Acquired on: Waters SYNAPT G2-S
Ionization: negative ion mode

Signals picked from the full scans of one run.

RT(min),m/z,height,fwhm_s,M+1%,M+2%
5.43,725.460,1.3e2,50,-,-
5.48,162.991,2.8e2,221,-,-
5.48,431.172,2.0e2,104,-,-
5.48,492.337,1.8e2,26,-,-
5.48,395.158,1.7e2,55,-,-
5.48,503.296,1.6e2,23,-,-
5.48,251.132,1.6e2,26,-,-
5.48,368.226,1.3e2,70,-,-
5.48,240.054,1.1e2,46,-,-
5.53,519.345,2.8e2,142,-,-
5.53,128.939,2.3e2,41,-,-
5.53,229.094,1.9e2,44,-,-
5.53,210.046,1.9e2,55,-,-
5.53,327.248,1.8e2,43,-,-
5.53,485.256,1.6e2,113,-,-
5.53,169.096,1.2e2,46,-,-
5.53,261.040,1.2e2,12,-,-
5.53,228.165,1.2e2,21,-,-
5.58,259.037,2.4e2,181,-,-
5.58,533.356,2.3e2,125,-,-
5.58,235.930,2.0e2,130,-,-
5.58,158.902,1.7e2,61,-,-
5.58,544.283,1.7e2,55,-,-
5.58,173.126,1.4e2,32,-,-
5.63,183.013,2.2e2,38,-,-
5.63,357.153,2.2e2,61,-,-
5.63,223.012,2.1e2,180,-,-
5.63,183.111,1.6e2,44,-,-
5.63,327.260,1.6e2,47,-,-
5.63,249.034,1.6e2,29,-,-
5.63,355.241,1.1e2,29,-,-
5.68,295.154,2.8e2,79,-,-
5.68,292.944,2.5e2,52,-,-
5.68,337.180,2.1e2,29,-,-
5.68,131.003,2.0e2,64,-,-
5.68,411.333,2.0e2,122,-,-
5.68,269.140,1.9e2,142,-,-
5.68,658.360,1.9e2,52,-,-
5.68,283.154,1.8e2,58,-,-
5.68,173.038,1.8e2,76,-,-
5.68,239.071,1.8e2,37,-,-
5.68,237.153,1.5e2,87,-,-
5.68,84.951,1.5e2,18,-,-
5.73,171.074,2.3e2,159,-,-
5.73,134.058,2.2e2,174,-,-
5.73,527.285,2.1e2,116,-,-
5.73,315.251,1.6e2,29,-,-
5.73,171.992,1.4e2,104,-,-
5.78,788.921,2.4e2,32,-,-
5.78,363.215,2.2e2,38,-,-
5.78,237.114,2.0e2,23,-,-
5.78,379.167,1.5e2,29,-,-
5.78,207.047,1.4e2,17,-,-
5.78,397.152,1.2e2,34,-,-
5.86,487.285,2.4e2,29,-,-
5.86,514.298,2.3e2,286,-,-
5.86,387.275,1.9e2,55,-,-
5.86,223.137,1.8e2,32,-,-
5.86,225.154,1.7e2,58,-,-
5.86,510.287,1.5e2,87,-,-
5.86,354.198,1.4e2,46,-,-
5.86,102.968,1.4e2,99,-,-
5.91,153.983,2.3e2,127,-,-
5.91,365.147,1.8e2,87,-,-
5.91,118.978,1.6e2,40,-,-
5.91,377.075,1.6e2,82,-,-
5.96,227.133,2.8e2,142,-,-
5.96,666.015,2.3e2,90,-,-
5.96,223.032,1.7e2,41,-,-
5.96,489.279,1.5e2,29,-,-
6.01,101.945,1.9e2,121,-,-
6.01,295.182,1.8e2,43,-,-
6.01,209.101,1.7e2,26,-,-
6.01,471.314,1.7e2,58,-,-
6.01,209.109,1.6e2,29,-,-
6.01,655.379,1.5e2,46,-,-
6.01,281.139,1.4e2,76,-,-
6.01,296.043,1.4e2,15,-,-
6.06,196.991,1.6e2,26,-,-
6.06,378.146,1.4e2,21,-,-
6.06,488.285,1.3e2,29,-,-
6.11,473.287,2.4e2,110,-,-
6.11,325.159,1.9e2,23,-,-
6.11,1031.499,1.8e2,18,-,-
6.11,327.251,1.7e2,52,-,-
6.11,199.032,1.7e2,93,-,-
6.11,209.052,1.7e2,35,-,-
6.11,176.968,1.7e2,145,-,-
6.11,455.123,1.7e2,67,-,-
6.11,287.222,1.4e2,32,-,-
6.11,214.056,1.4e2,29,-,-
6.11,441.192,1.4e2,40,-,-
6.11,298.246,9.7e1,21,-,-
6.16,237.081,2.2e2,75,-,-
6.16,238.076,2.0e2,87,-,-
6.16,440.169,2.0e2,46,-,-
6.16,210.082,1.9e2,20,-,-
6.16,441.184,1.8e2,29,-,-
6.16,341.135,1.6e2,75,-,-
6.16,533.358,1.6e2,52,-,-
6.16,943.566,1.5e2,50,-,-
6.16,215.134,1.3e2,32,-,-
6.16,473.280,1.3e2,17,-,-
6.16,282.252,1.2e2,15,-,-
6.21,196.069,2.3e2,142,-,-
6.21,397.145,2.2e2,47,-,-
6.21,565.289,2.1e2,107,-,-
6.21,129.028,2.1e2,133,-,-
6.21,554.232,2.1e2,17,-,-
6.21,189.065,2.0e2,55,-,-
6.21,505.331,1.9e2,156,-,-
6.21,100.938,1.8e2,64,-,-
6.21,85.016,1.7e2,32,-,-
6.21,185.970,1.7e2,26,-,-
6.21,267.234,1.4e2,47,-,-
6.21,557.303,1.4e2,55,-,-
6.26,207.074,2.3e2,34,-,-
6.26,199.103,2.0e2,32,-,-
6.26,350.118,1.7e2,108,-,-
6.26,249.037,1.6e2,20,-,-
6.26,237.045,1.6e2,26,-,-
6.26,323.148,1.5e2,23,-,-
6.26,238.934,1.4e2,61,-,-
6.26,339.248,1.2e2,49,-,-
6.34,301.163,2.3e2,29,-,-
6.34,186.121,2.1e2,296,-,-
6.34,299.183,2.1e2,130,-,-
6.34,817.447,2.0e2,101,-,-
6.34,377.151,1.9e2,79,-,-
6.34,253.083,1.8e2,46,-,-
6.34,367.275,1.6e2,23,-,-
6.34,240.028,1.5e2,40,-,-
6.34,194.994,1.4e2,20,-,-
6.34,257.177,1.4e2,64,-,-
6.34,251.132,1.2e2,23,-,-
6.39,441.236,2.7e2,98,-,-
6.39,181.060,2.2e2,206,-,-
6.39,186.048,1.7e2,41,-,-
6.39,443.284,1.7e2,50,-,-
6.39,669.412,1.6e2,102,-,-
6.39,239.096,1.5e2,61,-,-
6.44,293.138,2.1e2,38,-,-
6.44,154.071,1.6e2,21,-,-
6.44,503.296,1.5e2,67,-,-
6.44,313.197,1.5e2,41,-,-
6.44,449.275,1.3e2,32,-,-
6.49,716.430,2.5e2,32,-,-
6.49,383.342,2.3e2,119,-,-
6.49,353.154,1.9e2,244,-,-
6.49,245.087,1.7e2,32,-,-
6.49,251.020,1.7e2,44,-,-
6.49,294.133,1.6e2,98,-,-
6.49,295.186,1.6e2,29,-,-
6.49,223.990,1.5e2,18,-,-
6.49,237.084,1.4e2,29,-,-
6.49,409.175,1.4e2,52,-,-
6.49,212.915,1.4e2,32,-,-
6.49,357.157,1.4e2,38,-,-
6.49,269.135,1.3e2,23,-,-
6.54,210.047,2.1e2,87,-,-
6.54,250.147,1.9e2,55,-,-
6.54,299.147,1.8e2,125,-,-
6.54,1032.492,1.3e2,18,-,-
6.54,270.989,1.2e2,26,-,-
6.59,361.159,2.0e2,55,-,-
6.59,659.358,1.8e2,104,-,-
6.65,217.116,2.0e2,35,-,-
6.65,431.166,1.9e2,29,-,-
6.65,327.256,1.8e2,35,-,-
6.65,277.181,1.8e2,29,-,-
6.65,171.111,1.8e2,61,-,-
6.65,287.185,1.4e2,69,-,-
6.65,190.019,1.2e2,41,-,-
6.65,227.036,1.1e2,52,-,-
6.70,171.074,1.8e2,46,-,-
6.70,331.116,1.8e2,107,-,-
6.70,369.166,1.7e2,52,-,-
6.70,130.994,1.6e2,58,-,-
6.70,158.902,1.4e2,40,-,-
6.70,255.162,1.3e2,26,-,-
6.70,286.144,1.3e2,46,-,-
6.70,306.916,1.2e2,32,-,-
6.75,565.288,2.1e2,84,-,-
6.75,391.240,1.8e2,78,-,-
6.75,323.119,1.7e2,75,-,-
6.75,206.052,1.6e2,35,-,-
6.75,169.095,1.5e2,20,-,-
6.75,397.147,1.4e2,23,-,-
6.82,401.110,2.0e2,198,-,-
6.82,159.075,1.6e2,64,-,-
6.82,295.119,1.5e2,23,-,-
6.82,160.985,1.5e2,23,-,-
6.88,115.000,2.5e2,343,-,-
6.88,398.219,2.0e2,96,-,-
6.88,189.065,1.9e2,23,-,-
6.88,208.991,1.7e2,23,-,-
6.88,469.262,1.4e2,58,-,-
6.88,510.283,1.4e2,32,-,-
6.88,295.153,1.3e2,17,-,-
6.88,477.310,1.3e2,40,-,-
6.93,410.149,2.5e2,206,-,-
6.93,461.139,2.5e2,270,-,-
6.93,378.146,1.9e2,119,-,-
6.93,301.162,1.8e2,32,-,-
6.93,178.986,1.7e2,41,-,-
6.93,69.008,1.6e2,26,-,-
6.93,225.154,1.5e2,24,-,-
6.93,402.109,1.2e2,20,-,-
6.98,296.042,2.1e2,58,-,-
6.98,322.209,2.1e2,102,-,-
6.98,161.022,2.1e2,232,-,-
6.98,310.146,1.8e2,136,-,-
6.98,290.140,1.8e2,46,-,-
6.98,292.985,1.5e2,20,-,-
6.98,182.882,1.4e2,29,-,-
7.03,144.933,1.6e2,67,-,-
7.03,298.243,1.5e2,35,-,-
7.03,355.241,1.4e2,40,-,-
7.03,211.139,1.2e2,15,-,-
7.08,267.150,2.4e2,18,-,-
7.08,341.133,1.9e2,20,-,-
7.08,492.338,1.7e2,66,-,-
7.08,202.036,1.6e2,52,-,-
7.08,306.073,1.3e2,38,-,-
7.13,295.179,2.0e2,38,-,-
7.13,267.124,1.6e2,29,-,-
7.13,215.171,1.6e2,61,-,-
7.13,209.160,1.2e2,40,-,-
7.18,237.081,2.2e2,26,-,-
7.18,599.345,1.1e2,26,-,-
7.23,124.051,2.2e2,32,-,-
7.23,451.195,2.0e2,221,-,-
7.23,431.175,1.8e2,43,-,-
7.23,131.003,1.7e2,139,-,-
7.23,365.143,1.6e2,41,-,-
7.23,510.287,1.6e2,32,-,-
7.23,168.039,1.5e2,26,-,-
7.23,279.125,1.5e2,20,-,-
7.23,393.180,1.4e2,32,-,-
7.23,145.002,1.4e2,29,-,-
7.23,173.038,1.2e2,20,-,-
7.31,571.314,2.4e2,99,-,-
7.31,491.329,2.3e2,29,-,-
7.31,235.068,1.8e2,26,-,-
7.31,385.179,1.8e2,17,-,-
7.31,437.182,1.6e2,40,-,-
7.31,257.215,1.4e2,38,-,-
7.31,337.159,1.3e2,29,-,-
7.36,395.248,2.4e2,151,-,-
7.36,519.346,2.2e2,29,-,-
7.36,387.274,1.6e2,105,-,-
7.36,441.238,1.6e2,41,-,-
7.36,298.954,1.5e2,38,-,-
7.36,185.017,1.5e2,35,-,-
7.36,398.214,1.4e2,26,-,-
7.36,199.104,1.4e2,75,-,-
7.41,325.159,2.1e2,32,-,-
7.41,282.251,2.1e2,70,-,-
7.41,239.068,2.0e2,79,-,-
7.41,354.138,1.8e2,32,-,-
7.41,176.968,1.8e2,20,-,-
7.41,171.074,1.6e2,29,-,-
7.41,129.028,1.5e2,23,-,-
7.41,529.279,1.2e2,26,-,-
7.41,277.181,1.2e2,37,-,-
7.41,627.092,1.2e2,18,-,-
7.46,269.249,1.4e2,49,-,-
7.46,156.991,1.2e2,26,-,-
7.46,207.048,1.2e2,29,-,-
7.51,186.044,2.4e2,70,-,-
7.51,237.081,2.2e2,26,-,-
7.51,249.980,1.9e2,52,-,-
7.51,237.114,1.8e2,41,-,-
7.51,397.147,1.6e2,34,-,-
7.51,274.982,1.6e2,32,-,-
7.51,211.067,1.6e2,12,-,-
7.51,323.146,1.5e2,55,-,-
7.51,297.169,1.5e2,21,-,-
7.51,222.045,1.4e2,38,-,-
7.56,201.119,2.7e2,165,-,-
7.56,209.054,2.4e2,61,-,-
7.56,263.168,2.0e2,49,-,-
7.56,160.984,1.8e2,29,-,-
7.56,179.045,1.8e2,29,-,-
7.56,667.017,1.5e2,84,-,-
7.56,196.993,1.5e2,29,-,-
7.61,598.469,2.2e2,40,-,-
7.61,223.125,1.8e2,44,-,-
7.61,293.137,1.7e2,49,-,-
7.61,554.231,1.7e2,75,-,-
7.61,118.977,1.6e2,49,-,-
7.61,395.160,1.5e2,29,-,-
7.61,409.178,1.3e2,32,-,-
7.61,281.140,1.3e2,43,-,-
7.61,423.144,1.3e2,40,-,-
7.66,365.190,2.5e2,93,-,-
7.66,256.238,2.1e2,408,-,-
7.66,146.995,1.8e2,70,-,-
7.66,1032.491,1.6e2,116,-,-
7.66,179.053,1.4e2,38,-,-
7.66,210.083,1.4e2,32,-,-
7.71,806.350,2.4e2,623,-,-
7.71,950.607,2.3e2,17,-,-
7.71,311.219,2.0e2,148,-,-
7.71,244.988,1.8e2,58,-,-
7.71,240.031,1.6e2,32,-,-
7.71,383.134,1.6e2,78,-,-
7.71,157.941,1.5e2,55,-,-
7.71,261.036,1.4e2,29,-,-
7.79,166.934,2.1e2,96,-,-
7.79,1018.571,2.0e2,102,-,-
7.79,510.285,1.7e2,23,-,-
7.79,263.165,1.5e2,58,-,-
7.79,189.064,1.5e2,29,-,-
7.79,299.197,1.3e2,35,-,-
7.84,441.184,2.5e2,96,-,-
7.84,323.162,2.4e2,183,-,-
7.84,381.182,2.1e2,137,-,-
7.84,425.346,2.0e2,18,-,-
7.84,306.073,1.4e2,17,-,-
7.84,144.991,1.2e2,20,-,-
7.89,266.008,2.6e2,26,-,-
7.89,453.376,1.9e2,96,-,-
7.89,717.426,1.5e2,18,-,-
7.89,341.135,1.4e2,12,-,-
7.89,349.233,1.2e2,20,-,-
7.89,485.254,1.1e2,26,-,-
7.94,129.987,2.3e2,174,-,-
7.94,182.883,1.9e2,32,-,-
7.94,210.045,1.8e2,12,-,-
7.94,269.139,1.8e2,52,-,-
7.94,471.310,1.6e2,29,-,-
7.94,102.969,1.6e2,15,-,-
7.94,527.294,1.3e2,18,-,-
7.94,243.163,1.2e2,23,-,-
7.99,220.152,2.0e2,23,-,-
7.99,479.352,1.8e2,29,-,-
7.99,128.939,1.7e2,64,-,-
7.99,286.143,1.6e2,38,-,-
7.99,492.333,1.6e2,82,-,-
7.99,325.141,1.6e2,29,-,-
8.04,598.471,2.8e2,41,-,-
8.04,310.926,2.4e2,191,-,-
8.04,367.276,2.2e2,34,-,-
8.04,267.234,2.2e2,64,-,-
8.04,168.038,2.1e2,219,-,-
8.04,323.120,1.8e2,41,-,-
8.04,154.024,1.5e2,49,-,-
8.09,658.356,2.9e2,261,-,-
8.09,181.017,2.4e2,174,-,-
8.09,666.015,2.4e2,168,-,-
8.09,229.094,1.9e2,52,-,-
8.09,87.021,1.7e2,76,-,-
8.09,265.075,1.6e2,23,-,-
8.09,243.199,1.5e2,67,-,-
8.09,253.083,1.4e2,24,-,-
8.14,257.043,2.6e2,180,-,-
8.14,519.343,2.1e2,122,-,-
8.14,552.469,1.8e2,53,-,-
8.14,237.117,1.6e2,20,-,-
8.14,499.340,1.6e2,64,-,-
8.14,287.222,1.5e2,32,-,-
8.14,167.115,1.4e2,43,-,-
8.19,363.214,2.4e2,20,-,-
8.19,817.448,1.8e2,139,-,-
8.19,639.443,1.6e2,72,-,-
8.19,473.280,1.6e2,20,-,-
8.19,323.215,1.4e2,61,-,-
8.27,299.184,2.3e2,133,-,-
8.27,253.146,2.1e2,218,-,-
8.27,473.287,1.9e2,26,-,-
8.27,291.080,1.6e2,32,-,-
8.27,293.139,1.5e2,20,-,-
8.27,423.146,1.5e2,38,-,-
8.27,440.168,1.4e2,66,-,-
8.27,130.994,1.4e2,49,-,-
8.27,162.029,1.3e2,38,-,-
8.32,199.031,2.0e2,122,-,-
8.32,158.902,1.9e2,29,-,-
8.32,299.221,1.8e2,20,-,-
8.37,129.028,2.4e2,142,-,-
8.37,297.018,2.4e2,218,-,-
8.37,571.315,1.7e2,41,-,-
8.37,189.063,1.7e2,47,-,-
8.37,968.584,1.4e2,87,-,-
8.42,153.982,2.2e2,104,-,-
8.42,255.063,2.2e2,35,-,-
8.42,479.352,1.9e2,113,-,-
8.42,369.163,1.8e2,105,-,-
8.42,113.938,1.8e2,29,-,-
8.42,296.043,1.6e2,38,-,-
8.42,323.150,1.5e2,50,-,-
8.42,212.916,1.4e2,32,-,-
8.42,565.289,1.3e2,40,-,-
8.47,1031.486,2.4e2,402,-,-
8.47,124.051,2.3e2,32,-,-
8.47,185.970,2.2e2,283,-,-
8.47,655.379,1.6e2,63,-,-
8.47,208.031,1.5e2,78,-,-
8.47,279.126,1.5e2,26,-,-
